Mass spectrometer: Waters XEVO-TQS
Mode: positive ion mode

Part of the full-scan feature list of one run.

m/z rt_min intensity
285.174 7.83 3.9e7
285.111 7.83 3.5e7
285.048 7.83 3.3e7
284.858 7.83 3.3e7
284.795 7.83 3.2e7
285.301 7.83 2.8e7
183.084 7.83 8.1e6
199.973 7.83 7.9e6
257.090 7.83 7.3e6
200.099 7.83 5.1e6
303.707 7.85 7.6e7
305.035 7.85 2.6e7
304.909 7.85 2.5e7
90.102 7.85 2.1e7
109.964 7.85 1.4e7
90.988 7.85 1.2e7
109.458 7.85 8.9e6
278.786 7.85 8.2e6
256.521 7.85 7.9e6
257.027 7.85 7.7e6
256.584 7.85 7.5e6
278.659 7.85 6.5e6
156.644 7.86 9.9e6
139.187 7.86 9.0e6
182.768 7.86 8.3e6
142.792 7.86 6.9e6
112.494 7.86 6.8e6
154.620 7.88 1.4e7
110.280 7.88 1.2e7
200.795 7.88 9.2e6
215.090 7.88 8.2e6
256.900 7.88 7.7e6
143.045 7.88 7.0e6
113.759 7.90 8.4e6
199.277 7.90 7.8e6
278.722 7.90 7.2e6
186.436 7.92 1.5e7
187.069 7.92 1.1e7
186.942 7.92 1.1e7
186.500 7.92 1.0e7
141.084 7.92 1.0e7
187.195 7.92 9.5e6
158.099 7.92 8.4e6
183.021 7.92 7.7e6
56.389 7.92 6.9e6
166.702 7.94 3.1e7
166.828 7.94 2.9e7
167.081 7.94 2.8e7
166.955 7.94 2.7e7
166.638 7.94 2.7e7
167.208 7.94 2.6e7
166.765 7.94 2.5e7
166.891 7.94 2.5e7
195.165 7.94 2.5e7
166.575 7.94 2.5e7
167.018 7.94 2.5e7
167.144 7.94 2.5e7
166.512 7.94 2.3e7
167.271 7.94 2.1e7
184.665 7.94 1.5e7
166.448 7.94 1.5e7
186.753 7.94 1.0e7
156.961 7.94 9.6e6
88.900 7.94 7.2e6
144.184 7.94 6.5e6
138.491 7.94 6.5e6
279.102 7.94 6.3e6
90.672 7.95 2.2e7
90.735 7.95 2.0e7
109.647 7.95 1.5e7
155.063 7.95 1.5e7
89.596 7.95 1.4e7
110.153 7.95 1.4e7
187.006 7.95 1.1e7
91.557 7.95 9.1e6
156.897 7.95 8.9e6
200.605 7.95 7.8e6
201.174 7.95 6.3e6
90.292 7.97 2.1e7
89.976 7.97 1.6e7
157.024 7.97 1.1e7
91.367 7.97 9.7e6
156.771 7.97 9.4e6
112.873 7.97 9.0e6
114.138 7.97 7.9e6
146.397 7.97 7.5e6
172.458 7.97 7.5e6
97.882 7.97 6.9e6
101.867 7.99 2.9e7
256.774 7.99 8.2e6
157.214 7.99 6.4e6
187.132 8.01 9.2e6
157.087 8.01 9.1e6
209.018 8.01 6.9e6
256.710 8.01 6.6e6
306.996 8.03 2.2e7
354.120 8.03 1.8e7
89.470 8.03 1.4e7
284.921 8.03 1.1e7
91.747 8.03 8.8e6
284.605 8.03 8.0e6
59.488 8.03 6.2e6
307.249 8.05 1.9e7
89.660 8.05 1.5e7
125.587 8.05 1.1e7
186.563 8.05 1.0e7
285.048 8.05 8.7e6
144.120 8.05 8.5e6
285.301 8.05 7.2e6
256.584 8.05 5.7e6
148.991 8.06 5.4e7
148.801 8.06 5.3e7
149.117 8.06 5.3e7
148.674 8.06 5.3e7
148.611 8.06 4.9e7
149.180 8.06 4.8e7
306.870 8.06 2.1e7
118.187 8.06 1.4e7
117.997 8.06 1.2e7
117.807 8.06 1.0e7
118.250 8.06 1.0e7
113.885 8.06 9.9e6
112.747 8.06 9.4e6
143.994 8.06 9.3e6
114.012 8.06 9.2e6
143.867 8.06 9.1e6
157.150 8.06 8.2e6
155.316 8.06 6.7e6
307.566 8.06 5.9e6
336.599 8.08 8.2e7
336.535 8.08 7.6e7
337.168 8.08 7.4e7
337.231 8.08 7.0e7
336.472 8.08 6.1e7
337.294 8.08 6.0e7
148.864 8.08 5.4e7
148.738 8.08 5.1e7
148.927 8.08 5.1e7
148.548 8.08 4.3e7
337.484 8.08 2.4e7
337.927 8.08 2.3e7
337.800 8.08 2.2e7
337.864 8.08 2.2e7
337.611 8.08 2.1e7
337.737 8.08 2.0e7
81.437 8.08 1.6e7
338.180 8.08 1.5e7
118.060 8.08 1.2e7
89.913 8.08 1.2e7
117.744 8.08 1.0e7
118.123 8.08 1.0e7
155.253 8.08 8.8e6
112.937 8.08 8.2e6
97.946 8.08 8.0e6
117.681 8.08 7.8e6
117.617 8.08 7.4e6
89.849 8.08 7.1e6
97.819 8.08 7.1e6
142.855 8.08 7.0e6
102.437 8.08 6.7e6
111.735 8.10 3.5e7
307.313 8.10 1.8e7
306.617 8.10 1.7e7
110.090 8.10 1.4e7
89.407 8.10 1.3e7
140.894 8.10 9.9e6
182.641 8.10 8.9e6
142.665 8.10 8.2e6
142.729 8.10 7.9e6
306.807 8.12 2.4e7
306.933 8.12 2.3e7
307.123 8.12 2.1e7
307.186 8.12 2.0e7
306.680 8.12 2.0e7
307.060 8.12 1.9e7
306.743 8.12 1.8e7
110.027 8.12 1.6e7
306.554 8.12 1.5e7
307.376 8.12 1.4e7
307.439 8.12 1.1e7
200.858 8.12 8.1e6
307.502 8.12 8.0e6
284.731 8.12 7.9e6
102.247 8.14 2.5e7
102.310 8.14 2.0e7
198.897 8.14 1.3e7
306.490 8.14 9.9e6
200.921 8.14 9.6e6
200.985 8.14 8.5e6
285.174 8.14 7.7e6
111.102 8.16 6.8e7
101.804 8.16 2.6e7
109.837 8.16 1.5e7
89.280 8.16 1.5e7
89.027 8.16 1.5e7
81.057 8.16 1.5e7
81.120 8.16 1.5e7
89.723 8.16 1.3e7
88.964 8.16 1.2e7
215.027 8.16 8.1e6
201.111 8.16 7.6e6
98.199 8.16 5.6e6
279.165 8.17 6.0e7
279.102 8.17 5.9e7
278.912 8.17 5.7e7
278.975 8.17 5.4e7
279.228 8.17 5.4e7
279.039 8.17 5.3e7
278.786 8.17 5.1e7
278.849 8.17 4.6e7
279.292 8.17 4.6e7
278.722 8.17 4.6e7
278.659 8.17 4.2e7
278.596 8.17 3.8e7
90.545 8.17 2.2e7
90.166 8.17 2.1e7
90.229 8.17 1.9e7
81.310 8.17 1.6e7
81.500 8.17 1.6e7
91.178 8.17 1.3e7
89.786 8.17 1.3e7
89.533 8.17 1.3e7
214.774 8.17 1.2e7
215.153 8.17 1.1e7
156.834 8.17 9.7e6
113.822 8.17 9.4e6
215.090 8.17 9.3e6
214.900 8.17 8.9e6
214.710 8.17 8.4e6
182.957 8.17 7.9e6
214.647 8.17 7.5e6
214.837 8.17 7.4e6
114.138 8.17 7.2e6
101.614 8.19 2.2e7
141.780 8.19 2.1e7
155.126 8.19 1.5e7
199.213 8.19 1.0e7
214.963 8.19 1.0e7
143.804 8.19 9.8e6
156.518 8.19 9.2e6
143.677 8.19 9.1e6
186.626 8.19 9.1e6
91.431 8.19 8.8e6
125.461 8.19 8.2e6
142.982 8.19 8.0e6
172.584 8.19 7.9e6
113.632 8.19 6.9e6
144.247 8.19 6.6e6
157.846 8.19 6.5e6
140.072 8.21 4.8e7
139.819 8.21 4.8e7
139.882 8.21 4.7e7
139.756 8.21 4.6e7
139.503 8.21 3.8e7
101.994 8.21 3.2e7
141.906 8.21 2.1e7
141.464 8.21 1.6e7
140.705 8.21 1.1e7
125.714 8.21 1.1e7
143.741 8.21 9.9e6
143.551 8.21 9.1e6
102.120 8.23 3.1e7
80.994 8.23 1.6e7
91.114 8.23 1.3e7
109.584 8.23 1.3e7
126.030 8.23 1.2e7
126.093 8.23 1.2e7
112.620 8.23 1.1e7
141.147 8.23 1.1e7
143.930 8.23 1.0e7
138.997 8.23 1.0e7
142.792 8.23 9.0e6
304.023 8.23 7.8e6
111.672 8.25 3.1e7
81.563 8.25 1.9e7
142.159 8.25 1.8e7
89.090 8.25 1.6e7
89.217 8.25 1.5e7
89.343 8.25 1.4e7
139.060 8.25 8.7e6
142.855 8.25 8.4e6
144.057 8.25 8.2e6
97.756 8.25 7.2e6
159.174 8.25 7.0e6
111.355 8.26 3.8e7
142.033 8.26 1.9e7
90.355 8.26 1.9e7
90.798 8.26 1.5e7
140.768 8.26 1.0e7
90.925 8.26 9.3e6
143.045 8.26 8.8e6
117.617 8.26 6.6e6
256.647 8.26 6.4e6
139.629 8.28 4.4e7
90.482 8.28 2.2e7
142.096 8.28 1.9e7
141.653 8.28 1.8e7
125.777 8.28 1.3e7
140.958 8.28 1.2e7
125.650 8.28 1.2e7
91.241 8.28 1.1e7
90.861 8.28 9.7e6
199.277 8.28 9.7e6
140.515 8.28 9.4e6
141.211 8.28 9.4e6
140.452 8.28 8.8e6
201.174 8.28 8.1e6
113.126 8.28 7.2e6
147.283 8.28 6.4e6
140.009 8.30 4.6e7
140.135 8.30 4.2e7
139.566 8.30 4.2e7
110.470 8.30 3.8e7
149.054 8.30 1.8e7
141.400 8.30 1.4e7
141.021 8.30 1.0e7
125.524 8.30 9.7e6
138.744 8.30 9.4e6
91.747 8.30 8.0e6
144.184 8.30 7.9e6
256.710 8.30 6.4e6
139.440 8.32 3.3e7
139.376 8.32 2.2e7
140.578 8.32 1.2e7
126.156 8.32 1.1e7
156.581 8.32 9.4e6
138.554 8.32 7.8e6
142.982 8.32 7.5e6
113.696 8.32 6.8e6
109.521 8.34 1.5e7
113.063 8.34 7.4e6
101.741 8.36 2.6e7
141.527 8.36 1.8e7
184.855 8.36 1.6e7
142.223 8.36 1.4e7
140.388 8.36 1.2e7
98.072 8.36 9.8e6
143.614 8.36 8.9e6
97.882 8.36 8.2e6
331.538 8.37 8.0e7
333.689 8.37 7.9e7
110.659 8.37 6.2e7
333.752 8.37 6.1e7
334.322 8.37 5.3e7
333.816 8.37 5.1e7
334.132 8.37 5.0e7
334.195 8.37 4.8e7
334.005 8.37 4.7e7
333.879 8.37 4.6e7
334.258 8.37 4.5e7
334.069 8.37 4.4e7
334.385 8.37 4.2e7
333.942 8.37 4.1e7
334.448 8.37 3.4e7
334.511 8.37 3.0e7
101.931 8.37 2.8e7
101.488 8.37 1.9e7
141.590 8.37 1.9e7
89.154 8.37 1.8e7
81.690 8.37 1.6e7
91.304 8.37 9.4e6
156.708 8.37 9.2e6
844.140 8.37 7.9e6
180.997 8.37 7.4e6
110.912 8.39 6.5e7
111.925 8.39 3.2e7
101.678 8.39 2.6e7
80.931 8.39 9.1e6
156.455 8.39 7.7e6
157.214 8.39 7.1e6
110.786 8.41 6.5e7
56.389 8.41 1.1e7
112.114 8.43 3.3e7
102.057 8.43 2.8e7
284.352 8.43 2.1e7
284.036 8.43 1.9e7
284.162 8.43 1.8e7
199.973 8.43 1.5e7
284.289 8.43 1.5e7
198.771 8.43 1.3e7
284.542 8.43 1.3e7
200.605 8.43 7.9e6
870.389 8.43 7.2e6
110.406 8.45 2.6e7
200.036 8.45 1.5e7
109.774 8.45 1.4e7
112.810 8.45 9.2e6
110.533 8.46 4.6e7
111.798 8.46 3.3e7
111.545 8.46 2.9e7
184.982 8.46 1.7e7
184.602 8.46 1.7e7
184.539 8.46 1.5e7
198.644 8.46 1.3e7
200.668 8.46 9.9e6
369.427 8.46 7.5e6
180.807 8.46 6.9e6
278.849 8.46 6.1e6
184.918 8.48 1.6e7
185.108 8.48 1.6e7
